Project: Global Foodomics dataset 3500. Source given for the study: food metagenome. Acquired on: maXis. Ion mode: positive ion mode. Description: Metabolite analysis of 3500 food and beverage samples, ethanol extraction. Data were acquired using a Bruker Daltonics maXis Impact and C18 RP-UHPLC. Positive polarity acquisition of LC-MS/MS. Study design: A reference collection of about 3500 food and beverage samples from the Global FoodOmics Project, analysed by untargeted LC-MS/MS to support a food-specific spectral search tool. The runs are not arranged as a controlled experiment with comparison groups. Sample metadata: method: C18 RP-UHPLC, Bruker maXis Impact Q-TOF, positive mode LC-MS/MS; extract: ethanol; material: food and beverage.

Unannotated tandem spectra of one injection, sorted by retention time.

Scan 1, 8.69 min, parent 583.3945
S [50-100%] | 583.393
W [0-10%] | 580.387 467.380 389.253

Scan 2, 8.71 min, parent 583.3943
S [50-100%] | 583.393
W [0-10%] | 389.261

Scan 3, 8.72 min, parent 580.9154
S [50-100%] | 506.365 339.221

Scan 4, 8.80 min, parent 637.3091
S [50-100%] | 581.245
M [10-50%] | 637.308 582.248 525.178 393.087 337.025
W [0-10%] | 583.252 526.186 469.112 394.090 147.119

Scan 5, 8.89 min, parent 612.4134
S [50-100%] | 612.416
W [0-10%] | 505.336 447.296 389.253 117.088

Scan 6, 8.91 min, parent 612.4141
S [50-100%] | 612.416
W [0-10%] | 505.327 447.298 389.247

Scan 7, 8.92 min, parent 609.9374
S [50-100%] | 563.378 389.258
M [10-50%] | 157.124

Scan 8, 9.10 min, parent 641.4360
S [50-100%] | 641.437
W [0-10%] | 563.391 389.246 117.091

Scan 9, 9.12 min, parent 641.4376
S [50-100%] | 641.436
W [0-10%] | 597.421 563.386 505.335 447.291 389.255 171.013 117.092

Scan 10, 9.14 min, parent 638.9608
S [50-100%] | 621.414 506.343 389.246 184.073

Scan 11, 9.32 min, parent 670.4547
S [50-100%] | 670.458
W [0-10%] | 622.029 505.337 447.294 389.258 371.238 184.071 117.087

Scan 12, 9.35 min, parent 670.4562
S [50-100%] | 670.458
W [0-10%] | 622.032 563.374 505.335 447.297 184.070

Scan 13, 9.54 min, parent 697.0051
S [50-100%] | 505.324 447.290 389.244 157.104 117.091

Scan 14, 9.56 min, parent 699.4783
S [50-100%] | 699.479
W [0-10%] | 563.376 447.296 389.254 184.074

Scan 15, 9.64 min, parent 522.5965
S [50-100%] | 522.599
M [10-50%] | 184.074
W [0-10%] | 381.336

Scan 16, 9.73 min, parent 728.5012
S [50-100%] | 728.500
M [10-50%] | 184.074
W [0-10%] | 505.335 447.290 389.252 339.291 337.273

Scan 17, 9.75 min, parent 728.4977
S [50-100%] | 728.501
M [10-50%] | 339.288 184.074
W [0-10%] | 621.423 447.295 337.275 117.089

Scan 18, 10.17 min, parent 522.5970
S [50-100%] | 522.599
M [10-50%] | 184.073
W [0-10%] | 381.333

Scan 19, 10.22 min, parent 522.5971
S [50-100%] | 522.598
M [10-50%] | 184.074
W [0-10%] | 381.321

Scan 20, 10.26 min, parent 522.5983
S [50-100%] | 522.599
M [10-50%] | 184.073
W [0-10%] | 190.900

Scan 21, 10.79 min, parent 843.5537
S [50-100%] | 843.555
W [0-10%] | 841.691 841.614 841.576 765.493 707.444 591.366 533.342 475.286 184.073 99.081 87.044

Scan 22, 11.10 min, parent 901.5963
S [50-100%] | 901.596
W [0-10%] | 899.629 899.138 823.545 765.479 707.462 649.412 591.376 577.521 533.329 475.292 417.240 200.125 157.119 117.094 87.045

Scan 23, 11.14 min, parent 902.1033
S [50-100%] | 902.102
W [0-10%] | 900.122 899.612 899.134 823.535 765.495 707.468 649.418 533.323

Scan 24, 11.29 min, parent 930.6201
S [50-100%] | 930.620
W [0-10%] | 928.644 907.606 824.534 823.542 765.503 707.463 649.412 591.384 533.324 475.287 417.245 200.122 157.122 117.091 87.045

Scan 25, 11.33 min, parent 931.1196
S [50-100%] | 931.120
W [0-10%] | 928.143 765.504 649.415 591.381 475.287 417.243

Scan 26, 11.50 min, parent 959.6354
S [50-100%] | 959.640
W [0-10%] | 957.657 957.164 881.574 824.549 823.538 765.499 707.461 649.419 591.374 533.335 475.284 417.247 359.203 258.165 157.126 117.092 99.079 87.046

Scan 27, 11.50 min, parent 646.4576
S [50-100%] | 632.423
M [10-50%] | 563.382 505.333 438.285 389.251

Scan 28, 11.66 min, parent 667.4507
S [50-100%] | 667.447
M [10-50%] | 651.773 423.260
W [0-10%] | 554.370

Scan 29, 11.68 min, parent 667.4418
S [50-100%] | 667.449
W [0-10%] | 652.104 510.332 481.310 475.290 438.804 87.046

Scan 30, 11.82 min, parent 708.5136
S [50-100%] | 663.455 608.394 607.390 551.330 495.266
M [10-50%] | 664.457 609.402 552.331 496.275
W [0-10%] | 708.513 665.462 553.339 497.266 440.218 439.211

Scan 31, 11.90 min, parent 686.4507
S [50-100%] | 686.450
W [0-10%] | 683.449 671.119 649.424 591.378 452.284

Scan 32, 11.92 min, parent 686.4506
S [50-100%] | 686.451
W [0-10%] | 671.120 649.417 591.366 533.335 510.333 481.799 475.284 423.266 417.249 87.045

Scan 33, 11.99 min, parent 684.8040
S [50-100%] | 671.115 481.311 475.293 452.281 423.266

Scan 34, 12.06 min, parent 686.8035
S [50-100%] | 686.802
W [0-10%] | 481.299 438.287

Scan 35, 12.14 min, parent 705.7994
S [50-100%] | 705.799
M [10-50%] | 690.456 690.133
W [0-10%] | 539.851 475.299 452.282 417.249 394.238

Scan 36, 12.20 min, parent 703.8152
S [50-100%] | 690.464 475.291 423.762 394.237

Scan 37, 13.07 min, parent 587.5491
S [50-100%] | 587.548

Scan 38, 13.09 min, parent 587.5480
S [50-100%] | 587.548
W [0-10%] | 135.004
